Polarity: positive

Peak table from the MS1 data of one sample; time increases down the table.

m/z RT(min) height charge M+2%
159.964 0.12 8.1e0 - -
110.980 0.14 8.1e0 - -
211.443 0.17 7.1e0 - -
281.068 0.24 2.7e1 - -
119.973 0.24 1.2e1 - -
138.982 0.26 1.9e1 - -
404.775 0.26 1.3e1 - -
223.080 0.26 1.2e1 - -
384.859 0.26 8.2e0 - -
492.794 0.26 4.1e0 - -
125.973 0.27 1.9e1 - -
447.776 0.27 9.1e0 - -
236.956 0.27 8.9e0 - -
341.844 0.27 7.1e0 - -
124.966 0.29 6.1e0 - -
153.135 0.29 6.1e0 - -
147.962 0.32 2.0e1 - -
126.976 0.32 8.1e0 - -
186.003 0.34 1.5e1 - -
128.957 0.36 1.6e1 - -
108.973 0.36 1.1e1 - -
300.874 0.36 1.0e1 - -
260.901 0.36 8.9e0 - -
130.974 0.37 2.2e1 - -
380.858 0.37 1.0e1 - -
304.870 0.37 1.0e1 - -
126.971 0.37 9.6e0 - -
244.898 0.37 6.1e0 - -
125.974 0.39 1.9e1 - -
223.075 0.39 1.3e1 - -
188.987 0.39 1.3e1 - -
435.769 0.41 5.1e0 - -
101.512 0.43 8.0e0 - -
113.946 0.44 8.1e0 - -
110.984 0.46 1.0e1 - -
161.981 0.48 1.7e1 - -
185.998 0.48 1.6e1 - -
133.981 0.49 9.1e0 - -
281.067 0.51 2.0e1 - -
112.969 0.53 8.1e0 - -
299.102 0.53 7.1e0 - -
147.966 0.54 2.3e1 - -
113.970 0.54 1.9e1 - -
125.977 0.54 1.9e1 - -
221.099 0.54 1.0e1 - -
236.951 0.54 8.1e0 - -
313.926 0.54 5.1e0 - -
128.961 0.56 2.0e1 - -
117.942 0.56 1.2e1 - -
156.980 0.56 8.1e0 - -
283.059 0.56 6.1e0 - -
124.968 0.58 4.1e0 - -
140.961 0.60 2.7e1 - -
161.982 0.60 1.3e1 - -
114.968 0.61 2.7e1 - -
146.966 0.61 1.6e1 - -
299.097 0.61 8.1e0 - -
450.802 0.61 6.1e0 - -
135.976 0.63 5.1e0 - -
154.977 0.65 2.7e1 - -
138.984 0.65 1.1e1 - -
112.964 0.65 9.1e0 - -
100.016 0.65 4.1e0 - -
281.064 0.66 1.8e1 - -
267.912 0.66 1.1e1 - -
128.040 0.68 1.0e1 - -
120.075 0.99 2.7e1 - -
109.036 0.99 1.9e1 - -
249.053 1.00 2.1e1 - -
281.066 1.02 2.4e1 - -
897.126 1.02 2.0e1 - -
605.113 1.05 2.7e1 - -
480.006 1.05 2.6e1 - -
690.074 1.05 2.6e1 - -
469.034 1.07 2.2e1 - -
443.067 1.07 1.8e1 - -
235.024 1.07 1.1e1 - -
141.004 1.09 2.1e1 - -
722.070 1.09 1.8e1 - -
698.058 1.11 2.6e1 - -
466.015 1.11 2.2e1 - -
143.042 1.11 1.9e1 - -
298.103 1.11 1.7e1 - -
429.042 1.12 1.7e1 - -
251.986 1.12 1.2e1 - -
415.034 1.14 2.3e1 - -
545.065 1.14 1.7e1 - -
134.054 1.14 1.5e1 - -
293.018 1.14 1.0e1 - -
272.127 1.16 2.6e1 - -
169.985 1.16 2.5e1 - -
467.998 1.16 2.0e1 - -
452.870 1.16 1.3e1 - -
383.008 1.17 2.7e1 - -
366.995 1.17 1.9e1 - -
626.034 1.17 1.5e1 - -
143.039 1.17 1.5e1 - -
179.078 1.17 8.3e0 - -
234.980 1.17 8.1e0 - -
229.978 1.19 2.7e1 - -
928.071 1.21 1.3e1 - -
115.044 1.22 2.5e1 - -
233.991 1.24 2.5e1 - -
128.041 1.24 1.3e1 - -
251.982 1.26 1.5e1 - -
371.025 1.26 1.4e1 - -
126.978 1.26 8.5e0 - -
158.969 1.28 1.8e1 - -
147.957 1.28 1.1e1 - -
154.979 1.29 1.8e1 - -
224.090 1.29 9.1e0 - -
308.991 1.31 2.7e1 - -
139.998 1.31 2.2e1 - -
453.039 1.31 1.9e1 - -
467.003 1.33 1.3e1 - -
132.057 1.34 2.2e1 - -
722.058 1.36 1.6e1 - -
127.976 1.36 7.5e0 - -
713.019 1.36 7.1e0 - -
243.996 1.38 2.7e1 - -
476.032 1.38 2.6e1 - -
293.008 1.38 2.2e1 - -
464.018 1.38 1.4e1 - -
130.976 1.38 9.1e0 - -
276.018 1.39 2.4e1 - -
158.973 1.39 2.2e1 - -
100.515 1.39 1.3e1 - -
468.003 1.41 2.4e1 - -
231.988 1.41 2.0e1 - -
143.000 1.41 1.6e1 - -
343.017 1.41 1.3e1 - -
413.023 1.41 1.2e1 - -
971.005 1.41 1.1e1 - -
630.020 1.43 2.7e1 - -
341.022 1.43 1.8e1 - -
117.970 1.43 1.6e1 - -
221.093 1.43 1.2e1 - -
735.085 1.43 1.1e1 - -
140.961 1.43 1.0e1 - -
328.995 1.45 8.1e0 - -
382.863 1.45 8.1e0 - -
502.140 1.45 7.1e0 - -
102.061 1.48 7.1e0 - -
444.026 1.50 2.2e1 - -
104.115 1.50 1.8e1 - -
157.025 1.50 1.8e1 - -
116.078 1.51 1.7e1 - -
585.144 1.55 2.0e1 - -
769.012 1.56 1.8e1 - -
253.978 1.56 1.4e1 - -
1054.947 1.56 1.4e1 - -
970.068 1.58 2.1e1 - -
711.023 1.58 2.1e1 - -
997.062 1.58 1.8e1 - -
127.050 1.62 1.2e1 - -
221.100 1.63 1.1e1 - -
147.083 1.65 1.4e1 - -
161.980 1.65 8.1e0 - -
140.964 1.67 1.2e1 - -
189.049 1.68 2.4e1 - -
298.093 1.68 1.5e1 - -
224.091 1.68 1.2e1 - -
125.974 1.68 1.1e1 - -
157.019 1.70 1.3e1 - -
397.016 1.72 1.9e1 - -
217.969 1.72 1.8e1 - -
129.028 1.72 1.1e1 - -
261.072 1.73 2.1e1 - -
252.986 1.73 1.8e1 - -
137.973 1.73 1.4e1 - -
117.025 1.73 1.2e1 - -
116.082 1.73 1.2e1 - -
413.028 1.75 2.3e1 - -
143.045 1.75 1.3e1 - -
157.026 1.75 1.2e1 - -
353.016 1.75 9.1e0 - -
140.959 1.77 1.5e1 - -
128.039 1.77 8.4e0 - -
253.982 1.79 1.0e1 - -
155.977 1.79 7.9e0 - -
139.996 1.80 2.7e1 - -
281.068 1.80 2.6e1 - -
143.001 1.80 2.4e1 - -
102.974 1.80 1.4e1 - -
114.965 1.82 2.0e1 - -
159.973 1.82 1.1e1 - -
103.970 1.82 1.0e1 - -
182.976 1.85 1.9e1 - -
178.046 1.85 1.8e1 - -
128.959 1.85 1.5e1 - -
100.081 1.85 1.3e1 - -
115.046 1.89 1.8e1 - -
221.103 1.94 2.7e1 - -
113.971 1.94 1.9e1 - -
148.069 1.94 8.1e0 - -
498.123 1.96 1.4e1 - -
115.048 1.97 2.4e1 - -
175.072 1.97 1.5e1 - -
133.986 1.99 1.3e1 - -
310.076 2.01 2.6e1 - -
145.062 2.02 1.9e1 - -
702.159 2.04 2.8e1 - -
100.018 2.04 1.2e1 - -
147.961 2.07 1.2e1 - -
701.158 2.13 2.7e1 - -
175.071 2.13 1.1e1 - -
484.141 2.13 1.0e1 - -
629.228 2.13 9.1e0 - -
108.972 2.13 7.1e0 - -
381.854 2.13 4.1e0 - -
139.998 2.14 2.6e1 - -
460.253 2.16 1.8e1 - -
113.950 2.16 7.1e0 - -
101.515 2.18 1.2e1 - -
500.146 2.18 8.1e0 - -
109.977 2.19 1.0e1 - -
101.015 2.21 1.6e1 - -
188.992 2.21 8.1e0 - -
128.041 2.21 6.2e0 - -
128.960 2.23 1.8e1 - -
144.975 2.23 1.1e1 - -
298.097 2.23 1.0e1 - -
118.962 2.23 6.3e0 - -
100.020 2.24 2.1e1 - -
112.960 2.24 6.1e0 - -
339.844 2.24 5.1e0 - -
127.051 2.26 8.1e0 - -
494.003 2.26 7.1e0 - -
140.966 2.28 2.6e1 - -
147.957 2.28 1.1e1 - -
145.066 2.28 9.8e0 - -
182.972 2.30 2.1e1 - -
103.971 2.30 9.1e0 - -
116.077 2.30 4.1e0 - -
133.981 2.31 2.0e1 - -
182.978 2.33 2.5e1 - -
135.982 2.33 1.4e1 - -
380.874 2.33 8.1e0 - -
101.513 2.35 1.8e1 - -
119.966 2.35 1.3e1 - -
308.105 2.35 1.2e1 - -
102.511 2.35 6.1e0 - -
143.003 2.36 2.3e1 - -
130.975 2.36 1.6e1 - -
124.966 2.36 8.1e0 - -
387.046 2.38 1.6e1 - -
281.065 2.38 1.6e1 - -
179.003 2.40 1.3e1 - -
121.036 2.40 9.8e0 - -
115.046 2.40 5.5e0 - -
125.973 2.41 2.6e1 - -
177.065 2.41 2.1e1 - -
122.014 2.41 8.1e0 - -
498.132 2.43 1.1e1 - -
108.969 2.45 1.5e1 - -
108.522 2.45 5.1e0 - -
236.963 2.47 1.1e1 - -
195.927 2.47 1.0e1 - -
126.976 2.47 9.1e0 - -
158.010 2.50 1.1e1 - -
103.967 2.52 7.8e0 - -
109.522 2.52 4.1e0 - -
378.851 2.52 4.1e0 - -
307.092 2.53 1.8e1 - -
119.965 2.53 1.4e1 - -
156.978 2.53 1.0e1 - -
100.962 2.55 1.3e1 - -
147.959 2.57 1.1e1 - -
137.069 2.58 2.1e1 - -
250.877 2.58 5.1e0 - -
114.967 2.60 1.6e1 - -
145.058 2.62 1.8e1 - -
386.130 2.64 1.8e1 - -
180.098 2.64 1.4e1 - -
298.099 2.64 5.8e0 - -
146.968 2.69 7.9e0 - -
100.972 2.70 1.2e1 - -
182.974 2.72 2.2e1 - -
142.999 2.72 2.1e1 - -
125.972 2.72 2.0e1 - -
158.016 2.72 7.1e0 - -
116.978 2.72 6.6e0 - -
149.959 2.72 6.1e0 - -
130.975 2.74 2.0e1 - -
101.015 2.75 1.9e1 - -
112.966 2.75 1.0e1 - -
159.973 2.75 9.1e0 - -
130.059 2.75 5.1e0 - -
128.957 2.77 1.4e1 - -
128.961 2.79 1.6e1 - -
112.085 2.79 1.3e1 - -
161.978 2.79 1.2e1 - -
124.964 2.79 9.1e0 - -
224.006 2.79 6.1e0 - -
384.875 2.81 9.1e0 - -
179.002 2.82 1.2e1 - -
114.977 2.84 2.0e1 - -
156.996 2.86 1.0e1 - -
127.048 2.89 1.9e1 - -
176.980 2.89 1.8e1 - -
109.977 2.89 7.1e0 - -
102.513 2.91 1.0e1 - -
121.963 2.91 3.2e0 - -
143.003 2.96 2.2e1 - -
128.957 2.96 1.1e1 - -
391.306 2.98 7.1e0 - -
171.159 2.99 5.1e0 - -
111.026 3.01 1.9e1 - -
111.978 3.01 6.1e0 - -
149.941 3.01 5.1e0 - -
313.929 3.03 7.8e0 - -
388.883 3.03 5.7e0 - -
784.810 3.03 4.1e0 - -
125.975 3.04 2.3e1 - -
308.109 3.08 1.6e1 - -
302.869 3.08 7.6e0 - -
103.969 3.08 7.1e0 - -
178.046 3.09 2.5e1 - -
100.970 3.09 1.2e1 - -
161.979 3.09 9.1e0 - -
118.970 3.09 7.1e0 - -
125.973 3.11 2.0e1 - -
142.996 3.11 1.8e1 - -
307.095 3.11 9.1e0 - -
229.167 3.13 1.8e1 - -
108.968 3.13 1.6e1 - -
135.980 3.15 1.8e1 - -
183.976 3.15 8.1e0 - -
298.869 3.15 6.1e0 - -
126.976 3.16 1.2e1 - -
102.514 3.21 7.1e0 - -
298.097 3.23 1.0e1 - -
146.961 3.23 6.1e0 - -
119.967 3.26 1.8e1 - -
124.965 3.26 1.3e1 - -
382.866 3.26 1.2e1 - -
380.861 3.26 1.0e1 - -
137.977 3.28 2.6e1 - -
182.974 3.28 2.4e1 - -
384.859 3.28 1.1e1 - -
113.972 3.30 2.6e1 - -
128.961 3.30 1.7e1 - -
177.065 3.30 7.1e0 - -
101.514 3.32 2.8e1 - -
101.015 3.33 2.2e1 - -
179.002 3.33 1.3e1 - -
161.977 3.33 6.1e0 - -
309.051 3.38 2.2e1 - -
190.059 3.42 2.2e1 - -
145.058 3.45 2.5e1 - -
146.069 3.45 1.5e1 - -
127.046 3.45 1.2e1 - -
101.017 3.49 2.2e1 - -
297.102 3.50 2.1e1 - -
114.973 3.52 1.8e1 - -
141.970 3.55 2.8e1 - -
187.938 3.55 1.5e1 - -
281.071 3.55 1.4e1 - -
850.159 3.57 2.2e1 - -
127.049 3.57 1.3e1 - -
100.966 3.60 1.9e1 - -
130.973 3.60 1.4e1 - -
119.966 3.62 1.2e1 - -
144.970 3.67 7.1e0 - -
125.971 3.69 2.5e1 - -
111.027 3.69 1.8e1 - -
116.975 3.69 1.0e1 - -
113.971 3.71 2.5e1 - -
182.976 3.71 2.1e1 - -
128.960 3.71 1.7e1 - -
281.071 3.71 1.5e1 - -
147.948 3.71 1.3e1 - -
139.994 3.72 2.6e1 - -
125.976 3.81 2.2e1 - -
202.137 3.81 1.2e1 - -
154.974 3.83 1.7e1 - -
128.037 3.83 6.1e0 - -
124.966 3.84 1.2e1 - -
195.077 3.86 2.5e1 - -
127.050 3.86 1.1e1 - -
651.138 3.89 1.8e1 - -
130.977 3.89 1.6e1 - -
155.983 3.89 7.1e0 - -
128.962 3.91 1.7e1 - -
108.519 3.93 8.7e0 - -
108.969 3.95 1.8e1 - -
182.971 3.96 1.9e1 - -
101.015 3.98 2.4e1 - -
632.342 3.98 2.0e1 - -
566.106 4.00 1.2e1 - -
690.370 4.01 2.7e1 - -
666.117 4.01 2.4e1 - -
774.261 4.01 2.1e1 - -
112.962 4.03 1.0e1 - -
119.966 4.08 1.6e1 - -
126.975 4.08 1.2e1 - -
759.263 4.12 2.5e1 - -
543.071 4.12 7.4e0 - -
481.198 4.13 2.4e1 - -
108.523 4.13 6.1e0 - -
